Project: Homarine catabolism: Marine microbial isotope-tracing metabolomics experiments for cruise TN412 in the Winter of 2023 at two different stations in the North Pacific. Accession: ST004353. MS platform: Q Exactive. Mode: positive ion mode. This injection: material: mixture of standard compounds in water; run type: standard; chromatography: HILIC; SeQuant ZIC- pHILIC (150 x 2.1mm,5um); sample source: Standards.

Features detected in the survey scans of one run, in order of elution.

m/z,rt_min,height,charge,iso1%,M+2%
242.158,5.67,2.4e4,-,-,-
112.087,5.69,1.1e5,-,-,-
216.022,5.69,3.7e4,-,-,-
399.109,5.69,2.9e4,-,-,-
234.918,5.72,3.6e4,-,-,-
355.935,5.72,3.4e4,-,-,-
112.200,5.73,3.9e4,-,-,-
335.158,5.73,3.6e4,-,-,-
107.967,5.75,8.8e4,-,-,-
319.055,5.75,5.4e4,-,-,-
176.030,5.76,1.5e5,-,-,-
405.200,5.76,5.8e4,-,-,-
112.051,5.76,4.8e4,-,-,-
130.086,5.76,3.4e4,-,-,-
69.045,5.76,3.0e4,-,-,-
261.007,5.76,2.9e4,-,-,-
126.103,5.76,2.9e4,-,-,-
130.050,5.76,2.6e4,-,-,-
115.087,5.76,2.4e4,-,-,-
89.060,5.78,3.7e4,-,-,-
334.944,5.78,3.5e4,-,-,-
167.093,5.78,2.8e4,-,-,-
213.124,5.78,2.5e4,-,-,-
101.035,5.78,2.5e4,-,-,-
142.098,5.78,2.4e4,-,-,-
139.050,5.80,3.2e4,-,-,-
387.118,5.80,2.7e4,-,-,-
112.421,5.81,4.8e4,-,-,-
168.946,5.81,3.5e4,-,-,-
139.098,5.81,3.3e4,-,-,-
428.276,5.81,2.9e4,-,-,-
102.128,5.81,2.4e4,-,-,-
141.051,5.83,3.8e4,-,-,-
296.974,5.83,2.6e4,-,-,-
381.298,5.83,2.6e4,-,-,-
89.080,5.84,2.6e4,-,-,-
386.068,5.86,2.8e4,-,-,-
148.087,5.87,2.5e4,-,-,-
112.051,5.90,6.2e4,-,-,-
91.051,5.90,4.3e4,-,-,-
199.181,5.90,2.6e4,-,-,-
153.077,5.92,2.7e4,-,-,-
233.112,5.93,3.4e4,-,-,-
130.061,5.93,2.5e4,-,-,-
112.421,5.98,4.1e4,-,-,-
102.055,5.98,3.1e4,-,-,-
82.014,5.98,2.9e4,-,-,-
357.099,5.98,2.9e4,-,-,-
93.045,5.98,2.6e4,-,-,-
216.095,6.00,4.0e4,-,-,-
163.098,6.00,3.2e4,-,-,-
112.062,6.01,5.8e4,-,-,-
241.004,6.01,5.2e4,-,-,-
69.045,6.01,3.1e4,-,-,-
154.098,6.01,2.8e4,-,-,-
445.166,6.01,2.6e4,-,-,-
164.136,6.03,2.9e4,-,-,-
168.069,6.03,2.5e4,-,-,-
401.004,6.04,1.6e5,-,-,-
250.051,6.04,6.7e4,-,-,-
97.089,6.04,4.6e4,-,-,-
474.201,6.04,3.7e4,-,-,-
100.040,6.04,3.3e4,-,-,-
146.081,6.04,3.0e4,-,-,-
95.019,6.04,2.8e4,-,-,-
65.027,6.04,2.5e4,-,-,-
354.051,6.06,1.9e5,-,-,-
312.041,6.06,1.3e5,-,-,-
590.011,6.06,5.3e4,-,-,-
163.062,6.06,5.2e4,-,-,-
424.264,6.06,3.5e4,-,-,-
151.081,6.06,3.2e4,-,-,-
124.042,6.06,3.0e4,-,-,-
219.048,6.06,2.6e4,-,-,-
423.084,6.07,1.2e5,-,-,-
401.103,6.07,6.2e4,-,-,-
217.089,6.07,4.0e4,-,-,-
399.110,6.07,3.5e4,-,-,-
109.102,6.07,3.4e4,-,-,-
400.244,6.09,1.1e5,-,-,-
112.421,6.09,4.7e4,-,-,-
115.123,6.09,4.3e4,-,-,-
138.103,6.09,3.1e4,-,-,-
139.087,6.09,2.4e4,-,-,-
190.015,6.10,2.0e5,-,-,-
384.072,6.10,1.9e5,-,-,-
379.022,6.10,1.2e5,-,-,-
112.051,6.10,5.0e4,-,-,-
105.045,6.10,4.9e4,-,-,-
256.264,6.12,2.3e5,-,-,-
313.176,6.12,1.2e5,-,-,-
143.082,6.12,1.1e5,-,-,-
336.326,6.12,7.6e4,-,-,-
212.033,6.12,6.9e4,-,-,-
392.288,6.12,4.6e4,-,-,-
159.031,6.12,2.8e4,-,-,-
144.066,6.13,2.0e5,-,-,-
185.059,6.13,4.5e4,-,-,-
67.042,6.13,3.4e4,-,-,-
77.039,6.15,5.5e4,-,-,-
317.961,6.15,5.0e4,-,-,-
384.358,6.15,4.0e4,-,-,-
315.301,6.15,3.9e4,-,-,-
251.991,6.16,2.3e5,-,-,-
82.014,6.16,3.4e4,-,-,-
473.198,6.18,2.0e5,-,-,-
233.978,6.18,4.6e4,-,-,-
199.169,6.18,4.0e4,-,-,-
64.017,6.18,3.9e4,-,-,-
135.102,6.18,3.6e4,-,-,-
226.180,6.19,5.6e4,-,-,-
249.160,6.19,3.3e4,-,-,-
100.040,6.21,4.4e4,-,-,-
215.088,6.21,4.4e4,-,-,-
79.042,6.21,3.8e4,-,-,-
223.097,6.22,5.0e4,-,-,-
81.045,6.24,1.4e5,-,-,-
111.092,6.24,4.5e4,-,-,-
212.033,6.25,3.8e4,-,-,-
115.123,6.25,3.7e4,-,-,-
392.287,6.25,3.5e4,-,-,-
93.041,6.27,7.6e4,-,-,-
138.477,6.27,6.5e4,-,-,-
195.123,6.31,6.6e4,-,-,-
263.114,6.34,9.0e4,-,-,-
138.141,6.34,7.6e4,-,-,-
343.296,6.34,6.5e4,-,-,-
106.076,6.34,6.4e4,-,-,-
456.066,6.34,5.7e4,-,-,-
136.112,6.34,5.2e4,-,-,-
392.288,6.36,5.0e4,-,-,-
138.175,6.36,5.0e4,-,-,-
103.087,6.37,2.2e5,-,-,-
67.055,6.37,8.6e4,-,-,-
230.248,6.37,8.3e4,-,-,-
337.154,6.37,7.4e4,-,-,-
124.041,6.37,6.7e4,-,-,-
227.166,6.37,5.2e4,-,-,-
376.047,6.39,2.2e5,-,-,-
96.045,6.39,1.2e5,-,-,-
137.635,6.39,9.9e4,-,-,-
415.295,6.39,6.1e4,-,-,-
241.155,6.40,1.4e5,-,-,-
311.023,6.40,1.3e5,-,-,-
125.700,6.40,9.0e4,-,-,-
78.035,6.40,7.5e4,-,-,-
463.401,6.40,7.4e4,-,-,-
111.805,6.40,6.2e4,-,-,-
114.067,6.42,9.0e4,-,-,-
93.022,6.42,9.0e4,-,-,-
77.039,6.43,1.2e5,-,-,-
96.081,6.43,9.8e4,-,-,-
189.075,6.43,5.1e4,-,-,-
252.122,6.45,1.6e5,-,-,-
110.097,6.45,1.1e5,-,-,-
274.274,6.45,7.2e4,-,-,-
166.098,6.46,1.9e5,-,-,-
167.093,6.46,1.7e5,-,-,-
111.056,6.46,1.7e5,-,-,-
109.076,6.46,1.1e5,-,-,-
170.030,6.46,1.0e5,-,-,-
127.087,6.46,9.5e4,-,-,-
119.061,6.46,9.2e4,-,-,-
93.058,6.46,8.6e4,-,-,-
150.066,6.46,7.6e4,-,-,-
149.052,6.46,6.5e4,-,-,-
75.056,6.48,1.3e5,-,-,-
497.136,6.48,9.5e4,-,-,-
126.435,6.48,7.9e4,-,-,-
180.160,6.48,6.5e4,-,-,-
112.421,6.48,4.9e4,-,-,-
105.045,6.49,7.5e4,-,-,-
247.155,6.51,1.2e5,-,-,-
91.042,6.53,1.5e5,-,-,-
95.050,6.53,1.2e5,-,-,-
80.050,6.54,9.7e4,-,-,-
193.134,6.54,8.9e4,-,-,-
164.136,6.54,2.9e4,-,-,-
417.135,6.56,1.6e5,-,-,-
113.035,6.56,1.4e5,-,-,-
104.063,6.56,6.4e4,-,-,-
213.094,6.56,5.4e4,-,-,-
493.166,6.57,1.9e5,-,-,-
478.147,6.57,9.2e4,-,-,-
383.218,6.57,6.8e4,-,-,-
459.431,6.57,6.8e4,-,-,-
163.123,6.57,6.7e4,-,-,-
210.058,6.57,6.4e4,-,-,-
333.184,6.57,5.3e4,-,-,-
144.081,6.59,1.9e5,-,-,-
142.086,6.59,8.1e4,-,-,-
345.066,6.59,4.9e4,-,-,-
140.107,6.59,4.5e4,-,-,-
302.065,6.59,4.1e4,-,-,-
153.139,6.59,3.1e4,-,-,-
240.142,6.60,1.5e5,-,-,-
193.095,6.60,1.1e5,-,-,-
79.055,6.60,8.1e4,-,-,-
415.295,6.60,7.9e4,-,-,-
223.096,6.60,4.3e4,-,-,-
